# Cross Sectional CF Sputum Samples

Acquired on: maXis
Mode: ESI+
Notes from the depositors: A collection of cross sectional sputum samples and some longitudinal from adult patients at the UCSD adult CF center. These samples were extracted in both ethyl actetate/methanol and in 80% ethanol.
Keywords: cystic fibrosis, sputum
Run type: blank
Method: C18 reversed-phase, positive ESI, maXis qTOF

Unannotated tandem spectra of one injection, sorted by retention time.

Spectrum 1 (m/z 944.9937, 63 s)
BEGIN PEAKS
	(944.9919 100)
	(495.9093 32)
	(175.0340 27)
	(920.9954 26)
	(637.8969 25)
	(630.8922 24)
	(821.5259 23)
	(590.9948 21)
	(919.5361 20)
	(863.0911 20)
	(702.7793 19)
	(810.6624 18)
	(862.7816 17)
	(675.7567 16)
	(867.2133 16)
	(811.7494 15)
	(812.2083 14)
END PEAKS

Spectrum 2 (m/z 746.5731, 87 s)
BEGIN PEAKS
	(184.0741 100)
	(185.0775 13)
	(605.5383 12)
	(608.8248 12)
	(450.0024 12)
	(204.0547 10)
	(604.5356 10)
	(746.5651 10)
	(247.2318 10)
	(598.0181 9)
	(167.9731 9)
	(603.5190 9)
	(161.0586 9)
	(227.1765 9)
	(140.0673 8)
	(167.8495 8)
	(469.9628 8)
	(411.8408 8)
	(125.0002 8)
	(135.1125 8)
	(649.0216 8)
	(174.9987 8)
	(487.4026 8)
	(624.8257 8)
	(215.1339 7)
	(355.2797 7)
	(502.3226 7)
	(124.8789 7)
END PEAKS

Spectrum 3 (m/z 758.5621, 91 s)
BEGIN PEAKS
	(184.0733 100)
	(184.1005 24)
	(577.4791 10)
	(194.9663 8)
	(756.5561 8)
	(86.0940 8)
	(296.0148 8)
	(173.8986 8)
	(185.0775 8)
	(363.2866 8)
	(625.0891 8)
	(274.0891 8)
	(342.1982 8)
	(466.2940 8)
	(366.3012 7)
	(575.0740 7)
	(137.1512 7)
	(129.1037 7)
	(337.2810 7)
	(158.1004 7)
	(87.0947 7)
	(245.1109 7)
	(505.3434 7)
	(168.0710 6)
	(186.0775 6)
	(517.0425 6)
	(202.0803 6)
	(355.1673 6)
END PEAKS

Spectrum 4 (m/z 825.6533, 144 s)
BEGIN PEAKS
	(184.0727 100)
	(146.9821 14)
	(305.9806 13)
	(755.5394 13)
	(754.5361 9)
	(696.4628 8)
	(185.0761 8)
	(756.5342 7)
	(695.4750 6)
	(822.6349 6)
	(284.0008 6)
	(728.5012 5)
	(571.4724 5)
	(297.2752 4)
	(771.4968 4)
	(74.8814 4)
	(98.0947 4)
	(145.0277 4)
	(306.9786 4)
	(379.2162 4)
	(140.9110 4)
	(562.4387 4)
	(821.6241 4)
	(509.2708 3)
	(306.0377 3)
	(322.0154 3)
	(303.9893 3)
	(763.5487 3)
END PEAKS

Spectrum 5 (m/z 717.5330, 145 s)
BEGIN PEAKS
	(184.0720 100)
	(714.5489 12)
	(706.5366 11)
	(577.5298 7)
	(707.5609 7)
	(707.5477 7)
	(185.0741 6)
	(715.5375 6)
	(578.5305 5)
	(579.5267 5)
	(339.2968 5)
	(655.4640 5)
	(86.0948 5)
	(233.1876 5)
	(669.4418 5)
	(140.0699 4)
	(706.6546 4)
	(337.2707 4)
	(338.2754 4)
	(670.4600 4)
	(186.0771 4)
	(567.7146 4)
	(141.8660 4)
	(707.6114 4)
	(713.4720 4)
	(379.1854 3)
	(461.3544 3)
	(575.5067 3)
END PEAKS

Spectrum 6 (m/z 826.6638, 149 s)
BEGIN PEAKS
	(184.0731 100)
	(146.9817 17)
	(754.5340 14)
	(305.9816 14)
	(755.5381 13)
	(771.4894 9)
	(572.4637 8)
	(571.4663 8)
	(185.0810 7)
	(523.4747 7)
	(647.5100 7)
	(824.6485 7)
	(763.5544 7)
	(756.5334 6)
	(695.4526 6)
	(504.3348 6)
	(133.0892 5)
	(822.6349 5)
	(639.6921 5)
	(365.3095 5)
	(697.4622 5)
	(164.9878 5)
	(239.2491 5)
	(696.4645 5)
	(307.0157 5)
	(783.5093 5)
	(502.3368 5)
	(663.3412 5)
END PEAKS

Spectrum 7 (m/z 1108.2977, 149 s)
BEGIN PEAKS
	(755.5347 100)
	(754.5381 90)
	(728.5210 43)
	(729.5229 37)
	(732.5522 34)
	(733.5612 17)
	(756.5443 16)
	(706.5484 15)
	(184.0747 15)
	(746.5895 10)
	(1045.0535 10)
	(714.5211 10)
	(728.7548 10)
	(964.4461 10)
	(738.0251 9)
	(731.5192 9)
	(757.5452 9)
	(759.5602 9)
	(730.5195 9)
	(848.5488 9)
	(725.5493 9)
	(754.6454 8)
	(892.5882 8)
	(728.4383 8)
	(736.3411 8)
	(756.6156 8)
	(490.2427 7)
	(781.5941 7)
END PEAKS

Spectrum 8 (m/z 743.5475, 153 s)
BEGIN PEAKS
	(184.0728 100)
	(732.5496 20)
	(603.5268 9)
	(733.5581 8)
	(728.5209 8)
	(696.4560 7)
	(695.4581 7)
	(669.4356 6)
	(601.5148 4)
	(604.5385 4)
	(185.0778 4)
	(734.5545 3)
	(729.5170 3)
END PEAKS

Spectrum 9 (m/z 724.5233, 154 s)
BEGIN PEAKS
	(669.4408 100)
	(545.4571 75)
	(184.0720 54)
	(523.4724 51)
	(146.9809 43)
	(339.2860 34)
	(337.2811 29)
	(681.4820 26)
	(164.0082 26)
	(524.4641 21)
	(390.2763 19)
	(135.1217 17)
	(338.2790 15)
	(561.5176 14)
	(724.5270 14)
	(464.3160 13)
	(361.2713 12)
	(211.2049 11)
	(540.4714 11)
	(441.2327 11)
	(265.2558 10)
	(546.4553 10)
	(410.0274 9)
	(125.9007 9)
	(120.9686 9)
	(681.6039 9)
	(208.1414 9)
	(279.2505 9)
END PEAKS

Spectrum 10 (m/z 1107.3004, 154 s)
BEGIN PEAKS
	(754.5370 100)
	(732.5504 63)
	(728.5148 56)
	(733.5469 53)
	(755.5348 35)
	(184.0744 19)
	(730.5364 17)
	(756.5375 14)
	(729.5284 14)
	(746.5950 13)
	(780.5427 13)
	(754.3359 12)
	(797.6243 12)
	(696.4775 12)
	(732.9993 11)
	(263.9010 11)
	(769.5942 11)
	(790.6274 11)
	(708.5463 11)
	(744.5620 11)
	(750.8550 11)
	(759.5645 11)
	(739.1692 10)
	(743.5480 10)
	(706.5361 10)
	(733.6667 9)
	(754.1636 9)
	(550.8881 9)
END PEAKS

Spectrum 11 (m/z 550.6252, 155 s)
BEGIN PEAKS
	(550.6231 100)
	(289.8972 14)
	(349.0536 14)
	(157.1246 12)
	(540.4309 11)
	(298.3444 11)
	(299.3073 10)
	(327.1974 10)
	(181.0137 10)
	(309.2765 9)
	(379.1034 9)
	(405.2993 9)
	(146.8550 9)
	(323.1896 9)
	(548.3306 9)
	(357.1557 8)
	(505.2814 8)
	(471.3429 8)
	(547.3943 8)
	(198.1490 7)
	(412.2807 7)
	(296.2885 7)
	(423.8400 7)
	(509.2567 6)
	(511.2773 6)
	(430.2566 5)
END PEAKS

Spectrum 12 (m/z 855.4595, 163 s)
BEGIN PEAKS
	(184.0718 100)
	(305.9784 62)
	(185.0727 24)
	(306.9849 19)
	(855.4579 16)
	(737.5375 11)
	(755.5590 11)
	(798.5605 10)
	(852.6719 10)
	(754.5297 9)
	(675.5451 8)
	(421.9960 8)
	(731.4873 8)
	(146.9806 8)
	(247.9354 8)
	(790.5823 8)
	(796.6182 8)
	(186.0800 7)
	(771.4827 7)
	(795.6110 7)
	(207.9950 7)
	(86.0949 7)
	(549.4946 7)
	(323.0465 7)
	(203.1215 7)
	(208.9911 7)
	(219.0556 7)
	(704.3982 7)
END PEAKS

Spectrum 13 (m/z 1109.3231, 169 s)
BEGIN PEAKS
	(754.5354 100)
	(755.5363 71)
	(732.5498 67)
	(733.5569 43)
	(728.5178 33)
	(729.5352 33)
	(756.5438 31)
	(796.5185 22)
	(732.4556 18)
	(715.5588 17)
	(734.5554 17)
	(184.0740 17)
	(837.5748 16)
	(696.4438 16)
	(1065.0486 16)
	(790.6050 15)
	(695.4526 14)
	(433.0402 14)
	(780.5648 13)
	(966.3467 13)
	(931.4926 12)
	(765.5339 12)
	(821.6004 12)
	(942.6468 11)
	(723.5413 11)
	(812.5159 11)
	(730.5308 10)
	(751.7936 10)
END PEAKS

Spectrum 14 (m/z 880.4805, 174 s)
BEGIN PEAKS
	(184.0742 100)
	(754.5374 45)
	(755.5376 22)
	(695.4640 18)
	(146.9828 13)
	(571.4862 11)
	(877.6810 10)
	(303.9682 9)
	(876.6892 9)
	(754.6964 9)
	(822.6381 9)
	(836.6664 8)
	(346.9807 8)
	(774.5120 8)
	(185.0734 8)
	(312.3009 8)
	(415.2123 8)
	(184.1080 8)
	(669.4727 8)
	(811.5972 8)
	(878.6920 8)
	(283.0571 7)
	(683.5153 7)
	(601.5092 7)
	(878.9734 7)
	(572.4732 6)
	(607.0212 6)
	(754.6254 6)
END PEAKS

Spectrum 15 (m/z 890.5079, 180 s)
BEGIN PEAKS
	(754.5394 100)
	(755.5411 61)
	(571.4692 24)
	(756.5480 21)
	(549.4996 17)
	(695.4579 17)
	(772.5252 16)
	(283.0208 16)
	(727.6874 16)
	(184.0867 15)
	(243.1731 15)
	(284.0042 15)
	(508.2577 14)
	(628.5367 14)
	(86.0978 13)
	(859.5927 13)
	(627.5927 12)
	(261.0673 12)
	(700.2012 12)
	(146.9826 12)
	(173.0846 12)
	(199.2029 12)
	(835.5525 11)
	(177.1118 11)
	(283.9044 11)
	(597.4849 11)
	(821.5336 11)
	(589.5184 10)
END PEAKS

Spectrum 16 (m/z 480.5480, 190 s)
BEGIN PEAKS
	(480.5491 100)
	(371.7970 8)
	(112.0744 7)
	(256.3129 6)
	(478.1132 6)
	(283.1678 6)
	(223.1350 6)
	(252.8714 5)
	(411.9423 5)
	(125.0991 5)
	(254.2927 5)
	(414.8645 5)
	(337.1136 4)
	(354.9056 4)
	(214.1323 4)
	(405.1438 4)
	(170.0459 4)
	(361.2137 4)
	(338.1071 4)
	(337.1683 3)
	(449.9356 3)
	(470.4247 3)
	(210.0532 3)
	(471.2538 3)
	(325.1120 3)
END PEAKS

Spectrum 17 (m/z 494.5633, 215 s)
BEGIN PEAKS
	(494.5623 100)
	(242.2480 8)
	(85.1046 8)
	(453.4891 5)
	(96.9228 4)
	(242.2822 4)
	(452.4823 4)
	(195.0748 4)
	(124.0851 4)
	(184.8873 4)
	(245.8711 4)
	(270.2802 4)
	(176.0682 4)
	(200.2029 4)
	(243.2629 4)
	(337.1317 4)
	(397.4858 4)
	(115.9543 3)
	(167.8986 3)
	(185.8845 3)
	(197.8555 3)
	(240.2678 3)
	(340.3587 3)
	(197.9758 3)
	(228.2236 3)
	(368.9811 3)
	(147.0118 3)
	(420.2385 3)
END PEAKS

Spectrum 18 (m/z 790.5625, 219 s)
BEGIN PEAKS
	(184.0731 100)
	(605.5408 25)
	(790.5733 22)
	(735.5354 21)
	(669.4619 16)
	(733.5079 15)
	(305.2829 14)
	(337.2819 14)
	(753.7786 14)
	(732.5418 14)
	(733.5703 14)
	(729.5184 13)
	(606.5581 13)
	(589.4736 13)
	(788.5238 13)
	(604.5330 12)
	(606.4968 12)
	(630.5528 12)
	(776.5891 12)
	(340.1748 11)
	(206.8927 11)
	(393.2558 11)
	(695.4681 11)
	(125.0033 11)
	(598.4752 11)
	(429.2961 10)
	(786.6355 10)
	(132.0909 10)
END PEAKS

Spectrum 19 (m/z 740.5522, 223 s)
BEGIN PEAKS
	(184.0730 100)
	(535.5050 27)
	(681.4815 21)
	(146.9792 19)
	(682.4821 18)
	(164.9874 16)
	(201.1233 16)
	(405.1989 16)
	(117.0892 15)
	(125.1278 15)
	(740.5524 15)
	(424.9985 14)
	(408.9449 14)
	(233.0231 13)
	(493.3935 13)
	(219.1261 12)
	(680.5139 12)
	(733.5799 12)
	(556.4867 12)
	(613.1680 12)
	(508.8704 12)
	(185.0773 12)
	(357.2455 11)
	(572.4974 11)
	(357.9973 11)
	(537.5505 11)
	(559.4731 11)
	(695.4781 11)
END PEAKS

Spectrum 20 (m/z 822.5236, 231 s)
BEGIN PEAKS
	(184.0725 100)
	(754.5340 89)
	(755.5441 39)
	(695.4614 38)
	(164.9928 23)
	(758.5408 19)
	(86.0980 19)
	(571.4610 18)
	(820.6101 17)
	(133.0914 15)
	(572.4587 15)
	(757.5269 14)
	(822.5314 14)
	(146.9823 14)
	(237.2697 14)
	(430.1044 14)
	(766.5598 14)
	(124.0828 14)
	(232.0655 13)
	(338.2860 13)
	(441.2199 13)
	(696.4622 13)
	(203.1756 13)
	(193.1581 12)
	(573.4929 12)
	(601.9971 12)
	(208.1071 12)
	(342.8459 12)
END PEAKS

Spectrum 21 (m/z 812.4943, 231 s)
BEGIN PEAKS
	(184.0724 100)
	(754.5322 34)
	(146.9833 22)
	(755.5344 14)
	(696.4672 12)
	(695.4557 12)
	(185.0731 10)
	(571.4693 8)
	(723.4778 8)
	(232.1655 8)
	(370.8698 7)
	(572.4714 7)
	(146.8696 7)
	(208.0007 7)
	(113.1290 7)
	(756.5411 7)
	(746.5049 7)
	(184.1269 7)
	(255.9754 6)
	(53.9370 6)
	(485.2024 6)
	(124.9968 5)
	(272.0950 5)
	(363.2831 5)
	(410.8614 5)
	(623.4803 5)
	(697.4835 5)
	(753.2067 5)
END PEAKS

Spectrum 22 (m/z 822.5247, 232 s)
BEGIN PEAKS
	(754.5365 100)
	(755.5447 71)
	(184.0754 36)
	(695.4655 36)
	(571.4656 29)
	(146.9807 23)
	(756.5433 22)
	(820.6097 18)
	(549.4665 17)
	(339.2779 16)
	(589.5281 15)
	(317.9297 15)
	(698.4682 15)
	(197.0763 15)
	(352.8918 14)
	(86.0954 14)
	(146.0013 14)
	(605.4315 14)
	(492.9534 14)
	(760.5687 14)
	(563.5446 13)
	(763.5650 13)
	(82.9436 13)
	(233.1694 13)
	(164.0063 13)
	(164.9981 13)
	(233.0176 13)
	(239.2430 13)
END PEAKS

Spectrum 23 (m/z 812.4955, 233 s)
BEGIN PEAKS
	(184.0733 100)
	(754.5344 49)
	(755.5453 38)
	(572.4709 24)
	(146.9799 23)
	(104.1085 21)
	(226.9522 18)
	(695.4608 17)
	(195.0111 16)
	(339.3035 16)
	(758.5717 14)
	(208.0242 14)
	(198.9785 13)
	(295.0789 12)
	(86.0978 12)
	(770.9656 12)
	(506.8335 11)
	(759.5713 11)
	(338.9484 10)
	(125.0036 10)
	(427.8403 10)
	(754.6304 10)
	(775.8859 10)
	(87.0466 10)
	(207.9999 10)
	(780.5507 10)
	(233.0176 10)
	(270.9818 10)
END PEAKS

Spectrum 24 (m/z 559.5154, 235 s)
BEGIN PEAKS
	(559.5151 100)
	(80.9497 8)
	(299.1254 7)
	(90.9774 7)
	(503.2817 6)
	(296.0836 6)
	(283.1143 6)
	(175.1463 6)
	(226.9641 6)
	(140.9086 6)
	(296.0152 6)
	(184.8915 6)
	(216.9223 6)
	(440.1394 5)
	(316.8813 5)
	(516.5054 5)
	(557.2902 5)
	(293.1492 5)
	(229.1466 5)
	(255.2256 5)
	(371.2261 5)
	(474.3434 5)
	(280.1087 5)
	(408.0419 5)
	(470.7697 5)
	(168.0996 4)
	(162.0491 4)
	(557.6234 4)
END PEAKS

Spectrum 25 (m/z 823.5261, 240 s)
BEGIN PEAKS
	(754.5363 100)
	(184.0743 49)
	(755.5363 46)
	(571.4661 35)
	(695.4638 33)
	(754.6309 29)
	(226.9514 16)
	(549.5045 14)
	(768.5886 14)
	(388.8502 13)
	(532.0862 13)
	(572.5182 13)
	(218.9238 12)
	(221.1413 12)
	(86.0960 12)
	(695.5276 12)
	(146.9836 12)
	(177.0854 12)
	(198.9702 12)
	(442.2400 12)
	(306.9846 11)
	(486.1756 11)
	(387.2837 11)
	(399.9274 11)
	(269.9946 11)
	(442.2024 11)
	(696.6185 11)
	(148.9853 11)
END PEAKS
